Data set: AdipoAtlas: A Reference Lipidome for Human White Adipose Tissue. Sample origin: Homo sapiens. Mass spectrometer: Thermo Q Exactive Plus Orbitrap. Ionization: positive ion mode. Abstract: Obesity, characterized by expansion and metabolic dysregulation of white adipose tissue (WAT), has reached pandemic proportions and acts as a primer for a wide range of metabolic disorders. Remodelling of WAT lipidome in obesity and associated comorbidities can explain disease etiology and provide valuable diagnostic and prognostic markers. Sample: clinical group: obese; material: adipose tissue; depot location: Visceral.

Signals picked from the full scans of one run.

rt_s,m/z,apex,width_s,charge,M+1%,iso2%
1656,542.821,4.9e5,8,-,-,-
1657,204.054,1.6e6,10,1,11,-
1657,316.002,6.1e5,8,-,-,-
1657,255.944,1.5e6,11,-,-,-
1657,232.928,1.1e6,11,-,-,-
1658,143.997,3.0e6,6,-,-,-
1658,214.918,2.3e6,10,-,-,-
1658,131.962,3.7e6,5,-,-,-
1658,145.979,2.6e6,4,-,-,-
1658,214.085,1.4e6,3,-,-,-
1658,104.959,1.2e6,6,-,-,-
1658,344.875,7.9e5,9,-,-,-
1658,362.886,7.7e5,9,-,-,-
1659,133.960,2.0e6,6,-,-,-
1659,244.879,1.6e6,13,-,-,-
1659,273.955,7.1e5,11,-,-,-
1659,242.881,1.5e6,14,-,-,-
1659,190.979,1.1e6,5,-,-,-
1659,268.960,7.9e5,10,-,-,-
1659,129.979,6.3e5,12,-,-,-
1659,144.977,6.0e5,7,-,-,-
1659,227.070,5.6e5,10,-,-,-
1659,185.023,5.5e5,10,-,-,-
1659,385.902,5.0e5,8,-,-,-
1659,210.010,4.9e5,10,-,-,-
1659,296.971,4.9e5,3,-,-,-
1660,224.128,1.8e6,16,-,-,-
1660,153.948,7.8e5,11,-,-,-
1660,233.915,7.5e5,13,-,-,-
1661,131.962,4.3e6,3,-,-,-
1661,118.065,2.5e6,51,-,-,-
1661,252.909,2.0e6,12,-,-,-
1661,151.950,1.2e6,9,-,-,-
1661,266.961,8.8e5,12,-,-,-
1661,122.970,7.4e5,19,-,-,-
1661,144.749,6.5e5,20,-,-,-
1661,145.215,5.4e5,22,-,-,-
1662,246.876,6.4e5,10,-,-,-
1662,145.979,3.3e6,16,-,-,-
1662,149.953,1.7e6,11,-,-,-
